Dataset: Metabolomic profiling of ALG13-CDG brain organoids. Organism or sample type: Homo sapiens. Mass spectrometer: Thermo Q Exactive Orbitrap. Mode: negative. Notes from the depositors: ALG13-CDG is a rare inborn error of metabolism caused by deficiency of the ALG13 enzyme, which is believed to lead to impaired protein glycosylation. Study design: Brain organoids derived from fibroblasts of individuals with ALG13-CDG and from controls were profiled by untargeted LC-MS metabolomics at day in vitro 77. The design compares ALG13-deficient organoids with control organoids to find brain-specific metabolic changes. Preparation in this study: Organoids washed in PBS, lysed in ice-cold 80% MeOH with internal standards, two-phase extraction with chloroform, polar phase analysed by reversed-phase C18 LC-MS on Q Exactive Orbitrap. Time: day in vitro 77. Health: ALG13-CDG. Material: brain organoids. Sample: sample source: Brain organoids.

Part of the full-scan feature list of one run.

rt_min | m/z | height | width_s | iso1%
21.39 | 116.929 | 7.4e6 | 5 | -
21.39 | 157.087 | 9.4e6 | 4 | -
21.39 | 286.238 | 3.5e6 | 32 | -
21.40 | 128.108 | 7.3e5 | 18 | -
21.42 | 464.105 | 1.2e6 | 72 | 23
21.42 | 287.242 | 5.9e5 | 31 | -
21.44 | 143.071 | 2.4e6 | 18 | 9
21.44 | 212.166 | 1.5e6 | 27 | 13
21.44 | 239.090 | 5.2e5 | 16 | -
21.45 | 157.087 | 1.4e7 | 15 | 9
21.45 | 113.097 | 3.4e6 | 19 | 7
21.46 | 326.197 | 7.7e5 | 24 | -
21.49 | 214.145 | 1.5e6 | 20 | 11
21.52 | 207.012 | 5.3e6 | 12 | 10
21.55 | 201.113 | 7.9e5 | 17 | -
21.59 | 244.155 | 1.7e7 | 15 | 13
21.60 | 214.109 | 9.2e5 | 39 | 12
21.60 | 130.087 | 6.2e5 | 30 | -
21.61 | 116.929 | 9.8e6 | 14 | -
21.61 | 147.030 | 5.3e5 | 9 | -
21.70 | 130.944 | 1.5e7 | 55 | -
21.70 | 116.929 | 9.7e6 | 5 | -
21.71 | 210.150 | 1.5e7 | 20 | 13
21.72 | 240.124 | 2.6e6 | 16 | 13
21.72 | 147.030 | 6.1e5 | 8 | -
21.73 | 173.082 | 5.1e6 | 15 | 8
21.75 | 216.124 | 2.0e6 | 15 | 11
21.76 | 271.155 | 1.0e6 | 19 | -
21.78 | 184.098 | 1.1e7 | 14 | 9
21.78 | 286.166 | 1.6e6 | 22 | 16
21.80 | 198.150 | 1.1e6 | 26 | -
21.82 | 147.030 | 5.9e5 | 3 | -
21.83 | 130.944 | 1.6e7 | 13 | -
21.83 | 141.092 | 6.7e6 | 44 | -
21.85 | 171.103 | 5.5e6 | 19 | 10
21.90 | 240.070 | 9.1e5 | 12 | -
21.91 | 132.924 | 4.2e6 | 17 | -
21.91 | 147.030 | 6.3e5 | 32 | -
21.92 | 156.103 | 1.5e7 | 6 | -
21.92 | 213.133 | 7.8e6 | 13 | 5
21.92 | 128.108 | 3.6e6 | 14 | 7
21.92 | 200.129 | 2.9e6 | 32 | 11
21.92 | 294.132 | 1.0e6 | 14 | 15
21.92 | 114.093 | 9.8e5 | 23 | -
21.93 | 422.203 | 5.6e5 | 14 | 19
21.94 | 168.103 | 6.8e5 | 26 | -
21.95 | 352.158 | 1.0e6 | 85 | -
21.99 | 198.114 | 2.0e6 | 35 | -
21.99 | 192.140 | 9.3e5 | 21 | -
22.00 | 212.075 | 1.6e7 | 39 | -
22.00 | 441.297 | 2.3e6 | 12 | 23
22.00 | 157.106 | 2.1e6 | 20 | 5
22.00 | 268.192 | 5.4e5 | 16 | -
22.02 | 130.944 | 1.5e7 | 16 | -
22.02 | 274.166 | 3.1e6 | 20 | 16
22.02 | 317.208 | 9.1e5 | 21 | -
22.02 | 316.176 | 8.2e5 | 25 | 20
22.03 | 264.137 | 1.3e6 | 17 | -
22.03 | 388.270 | 8.8e5 | 21 | -
22.04 | 209.118 | 6.4e5 | 17 | -
22.07 | 573.116 | 5.3e5 | 13 | 28
22.09 | 342.228 | 2.1e6 | 17 | 19
22.10 | 223.145 | 1.6e6 | 21 | 14
22.13 | 282.207 | 7.6e5 | 24 | 18
22.16 | 116.929 | 1.1e7 | 5 | -
22.21 | 240.124 | 3.0e6 | 29 | 14
22.22 | 325.249 | 1.3e6 | 18 | 19
22.23 | 232.155 | 9.6e5 | 21 | -
22.24 | 174.114 | 2.9e6 | 14 | 10
22.24 | 219.143 | 8.3e5 | 179 | -
22.24 | 199.098 | 6.6e5 | 22 | -
22.25 | 212.166 | 3.8e6 | 18 | 12
22.25 | 258.171 | 1.0e6 | 21 | -
22.25 | 100.077 | 7.7e5 | 29 | -
22.25 | 154.124 | 6.1e5 | 18 | -
22.26 | 272.187 | 1.6e7 | 17 | 15
22.26 | 130.944 | 1.4e7 | 6 | -
22.26 | 185.082 | 1.8e6 | 15 | 11
22.26 | 256.155 | 1.1e6 | 31 | 17
22.26 | 256.065 | 6.4e5 | 11 | -
22.27 | 286.238 | 5.4e6 | 23 | 17
22.27 | 268.119 | 1.8e6 | 15 | 14
22.28 | 196.062 | 6.2e5 | 12 | -
22.31 | 314.233 | 6.7e5 | 14 | 19
22.32 | 142.087 | 2.4e6 | 23 | -
22.32 | 207.150 | 5.7e5 | 17 | -
22.33 | 130.944 | 1.4e7 | 6 | -
22.33 | 154.088 | 4.0e6 | 16 | -
22.33 | 513.428 | 9.0e5 | 13 | 32
22.34 | 302.261 | 7.8e5 | 9 | -
22.36 | 382.257 | 5.0e5 | 17 | -
22.37 | 529.423 | 5.5e5 | 30 | -
22.38 | 510.330 | 6.0e5 | 16 | 27
22.39 | 130.944 | 1.4e7 | 3 | -
22.39 | 168.990 | 1.5e6 | 13 | -
22.40 | 307.112 | 4.0e6 | 12 | 16
22.40 | 227.177 | 2.1e6 | 30 | -
22.40 | 353.280 | 8.1e5 | 14 | -
22.40 | 147.030 | 6.3e5 | 4 | -
22.42 | 212.979 | 9.5e5 | 10 | -
22.44 | 231.171 | 1.1e6 | 19 | 11
22.44 | 302.261 | 7.3e5 | 10 | -
22.45 | 130.944 | 1.4e7 | 3 | -
22.45 | 201.125 | 1.5e6 | 16 | 11
22.47 | 125.061 | 3.0e6 | 47 | 9
22.48 | 147.030 | 5.5e5 | 11 | -
22.49 | 130.944 | 1.5e7 | 12 | -
22.55 | 237.161 | 1.1e6 | 17 | 15
22.55 | 254.086 | 8.8e5 | 19 | -
22.55 | 314.270 | 1.1e6 | 15 | 21
22.58 | 213.125 | 8.2e5 | 13 | -
22.59 | 182.082 | 5.3e5 | 16 | -
22.67 | 256.119 | 9.0e5 | 15 | 14
22.68 | 274.202 | 2.4e6 | 32 | -
22.68 | 255.171 | 5.2e5 | 23 | -
22.69 | 209.166 | 1.6e7 | 19 | 13
22.69 | 130.944 | 1.5e7 | 10 | -
22.69 | 242.176 | 5.7e5 | 24 | -
22.70 | 119.035 | 5.4e6 | 185 | -
22.70 | 269.187 | 5.9e5 | 24 | -
22.72 | 302.197 | 6.5e5 | 25 | 17
22.76 | 260.150 | 8.3e6 | 14 | 13
22.76 | 270.244 | 7.9e6 | 19 | 16
22.76 | 131.035 | 1.9e6 | 14 | -
22.76 | 409.107 | 1.5e6 | 10 | 22
22.76 | 224.166 | 8.1e5 | 20 | -
22.76 | 209.130 | 5.7e5 | 17 | -
22.77 | 185.130 | 1.7e6 | 17 | -
22.80 | 130.944 | 1.3e7 | 3 | -
22.83 | 284.186 | 3.4e6 | 14 | 16
22.83 | 284.223 | 7.8e6 | 17 | 18
22.83 | 183.103 | 2.7e6 | 13 | 12
22.84 | 141.092 | 1.4e7 | 14 | -
22.84 | 218.140 | 7.3e6 | 360 | -
22.85 | 228.160 | 1.0e7 | 21 | 13
22.86 | 139.113 | 5.1e5 | 12 | -
22.90 | 141.092 | 1.8e7 | 18 | 8
22.90 | 214.145 | 1.1e7 | 14 | 13
22.90 | 242.140 | 7.4e6 | 16 | 13
22.90 | 210.077 | 1.5e6 | 12 | 13
22.90 | 356.207 | 1.4e6 | 14 | 20
22.90 | 302.161 | 1.4e6 | 14 | 18
22.90 | 113.061 | 1.1e6 | 17 | -
22.90 | 278.116 | 1.1e6 | 15 | -
22.90 | 164.108 | 9.0e5 | 14 | -
22.90 | 330.155 | 5.3e5 | 13 | -
22.91 | 153.056 | 1.0e6 | 15 | -
22.95 | 258.134 | 2.4e6 | 16 | -
22.96 | 212.075 | 1.7e7 | 54 | -
22.97 | 73.030 | 2.4e6 | 3 | -
22.97 | 285.254 | 5.7e5 | 31 | -
22.97 | 230.176 | 5.0e5 | 27 | -
22.98 | 343.259 | 1.9e6 | 14 | 18
22.98 | 373.083 | 9.2e5 | 11 | 17
22.99 | 270.135 | 2.3e6 | 21 | 15
22.99 | 229.134 | 1.5e6 | 10 | -
22.99 | 703.211 | 7.0e5 | 6 | 35
23.00 | 351.101 | 4.0e6 | 10 | 17
23.00 | 375.278 | 8.7e5 | 20 | -
23.00 | 451.027 | 7.3e5 | 6 | -
23.00 | 427.318 | 7.1e5 | 18 | -
23.01 | 147.030 | 7.7e5 | 164 | -
23.02 | 222.114 | 5.8e5 | 16 | -
23.03 | 170.119 | 3.7e6 | 28 | -
23.03 | 156.139 | 8.4e5 | 14 | -
23.03 | 287.197 | 7.4e5 | 18 | -
23.05 | 441.261 | 5.3e5 | 8 | -
23.06 | 455.276 | 3.2e6 | 9 | 23
23.06 | 213.127 | 5.9e5 | 12 | -
23.07 | 425.265 | 9.5e6 | 10 | 23
23.07 | 441.297 | 1.8e6 | 13 | 25
23.07 | 371.255 | 9.2e5 | 14 | 20
23.07 | 447.248 | 8.5e5 | 10 | 34
23.08 | 73.030 | 1.2e7 | 7 | 3
23.08 | 294.132 | 4.8e6 | 13 | 15
23.08 | 422.203 | 2.3e6 | 13 | 15
23.08 | 385.307 | 1.2e6 | 19 | -
23.08 | 157.106 | 1.2e6 | 16 | -
23.08 | 454.111 | 9.8e5 | 10 | 25
23.08 | 168.140 | 7.4e5 | 13 | -
23.08 | 399.323 | 1.2e7 | 21 | 24
23.08 | 552.439 | 4.0e6 | 12 | 33
23.08 | 511.340 | 2.0e6 | 12 | 29
23.08 | 422.302 | 6.3e5 | 13 | -
23.08 | 566.418 | 6.2e5 | 14 | -
23.09 | 173.118 | 6.5e5 | 11 | -
23.09 | 425.302 | 5.3e5 | 12 | -
23.09 | 99.009 | 5.0e5 | 18 | -
23.10 | 339.301 | 2.7e6 | 18 | 20
23.10 | 212.124 | 1.1e6 | 11 | -
23.11 | 433.017 | 5.5e5 | 10 | -
23.13 | 333.091 | 9.0e6 | 10 | 17
23.13 | 192.049 | 4.6e6 | 11 | 10
23.13 | 289.101 | 8.0e5 | 10 | -
23.13 | 128.080 | 5.9e5 | 15 | -
23.14 | 285.182 | 7.3e5 | 31 | -
23.14 | 212.136 | 6.5e5 | 12 | -
23.16 | 127.077 | 7.9e6 | 19 | -
23.17 | 130.944 | 1.7e7 | 21 | -
23.19 | 165.056 | 5.3e5 | 14 | -
